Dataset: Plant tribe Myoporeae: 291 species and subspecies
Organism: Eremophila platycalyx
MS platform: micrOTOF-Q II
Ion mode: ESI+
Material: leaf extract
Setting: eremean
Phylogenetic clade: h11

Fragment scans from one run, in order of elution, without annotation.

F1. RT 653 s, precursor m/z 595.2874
559.268:47
541.258:40
485.254:46
290.154:185
289.143:999
272.139:61
271.136:348
253.127:104
213.174:35
85.067:32

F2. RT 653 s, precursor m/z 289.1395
289.143:440
271.134:171
205.085:159
204.077:302
161.137:68
147.122:88
143.085:123
131.049:999
85.065:529
67.054:140

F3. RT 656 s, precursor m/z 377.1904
375.104:351
313.178:176
253.158:146
207.063:828
197.046:999
182.021:165
175.039:183
131.088:140
121.063:130
117.072:213

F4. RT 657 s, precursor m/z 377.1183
377.117:88
375.109:197
281.158:71
271.167:135
208.070:98
207.064:684
198.051:105
197.045:999
175.039:268
149.094:71

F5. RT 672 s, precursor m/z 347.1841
345.097:999
332.080:57
331.078:265
330.072:369
313.066:244
312.063:391
285.071:107
284.068:140
255.102:58
83.049:96

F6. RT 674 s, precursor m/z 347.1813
345.096:999
331.078:252
330.073:422
314.070:71
313.064:237
312.064:421
284.069:166
255.105:99
197.045:61
83.050:146

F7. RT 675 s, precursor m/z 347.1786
345.097:999
331.076:275
330.075:429
329.177:98
313.066:282
312.064:424
284.068:203
255.105:139
197.046:140
83.049:225

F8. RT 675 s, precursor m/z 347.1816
345.099:999
331.076:350
330.077:413
329.176:291
313.064:258
312.062:456
311.167:168
284.074:226
197.042:173
83.050:157

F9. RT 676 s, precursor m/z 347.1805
345.096:999
331.076:270
330.176:206
330.073:299
329.176:780
313.065:196
312.064:343
284.068:201
205.085:143
83.048:133

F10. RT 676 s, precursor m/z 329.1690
205.086:388
204.085:249
183.123:182
143.085:248
131.086:497
131.050:999
129.072:121
119.051:211
117.071:580
107.055:112

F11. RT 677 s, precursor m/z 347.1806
347.186:909
345.098:554
331.077:174
330.181:304
330.072:203
329.172:999
313.067:173
312.066:277
131.085:195
117.070:299

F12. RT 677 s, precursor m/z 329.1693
205.084:430
204.078:530
159.078:207
133.064:234
131.081:476
131.049:999
119.047:235
117.069:451
95.086:175
91.054:331

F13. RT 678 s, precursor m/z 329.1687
205.086:537
204.077:497
133.062:233
131.083:388
131.049:999
119.050:270
117.070:854
95.085:158
91.055:230
81.070:154

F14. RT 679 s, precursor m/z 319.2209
301.223:498
255.214:340
199.149:402
171.114:320
153.054:999
137.132:592
123.118:323
119.088:331
117.071:502
95.085:299

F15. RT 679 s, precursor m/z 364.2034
348.190:212
347.188:999
330.190:117
329.179:994
283.168:72
193.128:68
161.097:77
143.086:118
105.070:134
95.086:72

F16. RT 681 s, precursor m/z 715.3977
697.391:189
680.386:270
679.383:364
349.205:145
332.190:154
331.192:999
314.186:145
313.182:351
285.188:169
257.117:190

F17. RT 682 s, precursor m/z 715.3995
697.399:166
680.385:242
679.381:384
349.216:152
332.190:252
331.301:93
331.188:999
313.181:185
303.187:144
257.114:182

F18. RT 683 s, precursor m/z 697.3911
679.415:189
349.200:213
332.193:392
331.192:999
314.184:159
313.183:544
295.168:148
257.119:268
221.072:72
203.096:81

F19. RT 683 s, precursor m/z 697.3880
697.384:377
679.423:118
679.371:127
349.208:105
332.188:220
331.191:999
314.186:120
313.182:615
295.171:106
257.114:158

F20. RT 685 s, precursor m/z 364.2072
347.184:287
330.174:168
329.176:884
312.166:255
311.162:999
293.163:215
227.107:175
149.061:126
125.100:217
107.084:115

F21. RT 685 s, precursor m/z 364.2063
330.181:103
329.175:758
312.163:347
311.165:999
293.149:293
227.108:269
225.125:222
201.091:147
183.116:129
125.096:196

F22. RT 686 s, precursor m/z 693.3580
597.365:56
347.196:317
331.181:116
330.177:269
329.172:999
311.162:205
300.233:63
293.156:66
231.107:74
199.137:74

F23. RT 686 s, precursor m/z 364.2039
347.193:114
330.182:131
329.177:601
312.171:142
311.163:999
293.155:250
227.108:226
225.128:171
201.091:95
125.097:141

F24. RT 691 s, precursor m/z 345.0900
330.072:287
329.066:424
315.051:649
312.062:362
311.059:124
301.070:186
300.063:161
299.055:460
285.072:143
284.068:999

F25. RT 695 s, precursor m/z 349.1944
332.217:157
332.188:137
331.193:505
313.178:999
295.173:237
227.107:175
225.131:213
183.114:130
143.091:154
127.114:263

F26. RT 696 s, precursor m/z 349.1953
331.191:636
314.177:176
313.181:999
295.174:301
227.109:224
225.128:409
197.150:89
183.110:176
127.111:282
71.048:198

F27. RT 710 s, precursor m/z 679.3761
662.386:188
661.458:179
661.369:349
643.371:262
331.191:708
314.186:169
313.181:999
295.173:256
285.184:359
257.119:263

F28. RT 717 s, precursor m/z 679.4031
661.379:198
643.359:192
349.211:178
332.192:195
331.189:379
314.183:189
313.182:999
295.163:151
285.188:240
275.135:147

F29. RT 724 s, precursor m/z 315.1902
269.190:196
146.106:190
145.100:592
143.089:248
131.086:342
119.084:316
109.100:193
105.071:999
91.055:523
69.070:187

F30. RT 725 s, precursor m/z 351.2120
269.192:303
241.194:231
171.117:217
147.081:297
145.102:622
143.086:778
131.084:363
119.088:264
105.070:999
91.053:205

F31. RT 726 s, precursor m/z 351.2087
269.191:455
241.195:243
145.102:868
143.084:999
131.088:250
109.100:286
107.087:212
105.071:775
95.084:235
91.055:286

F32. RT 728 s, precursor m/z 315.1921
147.082:408
145.102:567
143.087:201
131.083:501
119.084:177
109.103:187
105.070:999
95.084:176
91.055:315
81.070:265

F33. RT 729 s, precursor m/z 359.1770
257.038:57
198.048:62
197.045:999
191.067:298
182.025:48
174.907:52
164.011:56
131.088:73
129.070:48
117.070:151

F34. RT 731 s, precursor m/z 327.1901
271.137:999
211.108:556
197.123:374
183.115:974
183.087:356
170.106:377
170.071:335
169.096:514
157.098:580
155.054:465

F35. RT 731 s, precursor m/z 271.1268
239.109:266
183.118:206
169.102:158
169.069:145
156.052:197
155.050:999
143.084:187
142.077:450
141.070:220
101.059:192

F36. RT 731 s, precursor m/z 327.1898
271.130:979
211.110:430
183.120:415
171.078:373
169.062:492
157.118:375
155.087:343
155.046:999
143.084:390
81.068:340

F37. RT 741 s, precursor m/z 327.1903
285.147:428
271.131:999
257.157:418
239.106:272
183.115:326
170.076:333
169.103:343
169.060:299
155.047:438
95.084:289

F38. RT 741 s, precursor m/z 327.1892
271.125:999
239.103:378
183.122:489
171.087:403
170.081:411
169.106:399
157.103:411
155.053:498
143.085:477
142.077:403

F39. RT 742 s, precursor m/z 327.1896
271.135:999
239.104:337
211.110:542
198.136:387
183.120:720
172.091:375
171.079:449
155.087:627
155.048:434
143.084:391

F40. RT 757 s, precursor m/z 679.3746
662.372:232
661.366:465
625.337:103
331.193:386
314.184:327
313.180:999
295.171:156
285.183:133
258.128:97
257.119:339

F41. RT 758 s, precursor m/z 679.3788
663.369:91
662.383:180
661.378:359
625.356:96
332.194:129
331.191:429
314.185:352
313.183:999
258.122:108
257.122:283

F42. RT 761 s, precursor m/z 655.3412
637.347:530
619.331:186
332.186:177
331.192:999
313.181:325
289.144:719
285.189:246
271.134:285
243.134:211
215.139:188

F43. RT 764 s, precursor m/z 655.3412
637.328:368
332.198:216
331.189:999
313.181:418
303.193:193
289.144:672
285.189:195
271.135:318
243.140:272
239.180:219

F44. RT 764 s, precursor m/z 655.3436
637.338:618
619.334:218
331.190:999
313.180:427
303.195:245
289.146:755
285.185:270
271.134:382
243.140:282
239.178:222

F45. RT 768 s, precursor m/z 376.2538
358.239:465
302.187:999
293.187:784
292.202:915
276.059:277
275.188:340
247.079:298
243.105:272
209.129:324
97.108:309

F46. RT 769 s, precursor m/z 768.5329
514.064:52
394.289:239
393.285:550
378.415:35
378.283:37
377.262:231
376.261:999

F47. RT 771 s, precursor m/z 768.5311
395.286:35
394.287:239
393.287:654
378.259:43
377.260:210
376.259:999

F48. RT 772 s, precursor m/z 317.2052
147.117:276
145.102:493
107.083:265
107.049:765
105.070:999
95.087:312
91.054:376
83.086:251
79.055:335
69.068:356

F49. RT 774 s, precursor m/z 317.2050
147.117:271
145.101:400
131.084:365
119.087:246
109.103:343
107.084:401
107.048:742
105.071:999
91.054:341
79.055:336

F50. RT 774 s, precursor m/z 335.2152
271.201:169
147.117:168
145.100:330
131.088:182
119.085:149
107.085:170
105.070:999
95.085:338
83.086:149
69.070:169

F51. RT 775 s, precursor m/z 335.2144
317.204:140
147.118:157
145.100:444
131.086:239
107.084:137
106.076:124
105.069:999
95.086:181
91.054:170
81.068:191

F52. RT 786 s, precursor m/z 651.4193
333.206:409
319.229:313
316.199:253
315.194:973
301.217:547
297.187:631
288.206:257
287.202:999
273.220:365
269.189:213

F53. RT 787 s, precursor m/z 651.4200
333.207:448
319.230:258
316.199:316
315.196:999
301.216:586
297.183:700
287.202:852
273.220:426
269.190:193
175.076:191

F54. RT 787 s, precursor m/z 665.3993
333.205:606
316.198:227
315.197:975
297.185:656
288.204:237
287.201:999
269.190:210
259.131:147
241.199:210
231.139:215

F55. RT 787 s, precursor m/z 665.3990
333.207:490
316.200:182
315.195:999
297.185:603
288.203:200
287.200:875
269.190:176
241.196:162
231.139:181
175.077:130

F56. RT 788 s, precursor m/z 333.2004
315.194:481
297.185:598
287.199:486
161.060:636
149.059:516
145.102:486
129.070:577
117.069:992
95.086:476
69.069:999

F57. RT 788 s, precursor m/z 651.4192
333.207:521
319.226:327
316.197:293
315.194:979
301.216:721
297.186:757
288.202:267
287.202:999
273.221:426
231.137:329

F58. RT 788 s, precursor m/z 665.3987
333.207:473
316.200:213
315.196:999
298.190:138
297.186:598
288.205:186
287.201:854
269.192:164
241.194:145
231.138:149

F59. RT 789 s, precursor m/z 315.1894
315.193:920
269.193:437
159.115:434
143.086:464
131.086:455
117.069:416
109.101:418
107.084:430
95.085:433
69.069:999

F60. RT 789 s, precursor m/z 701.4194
334.210:144
333.205:623
316.198:204
315.195:999
298.187:96
297.184:479
288.203:170
287.200:695
269.189:125
231.137:121
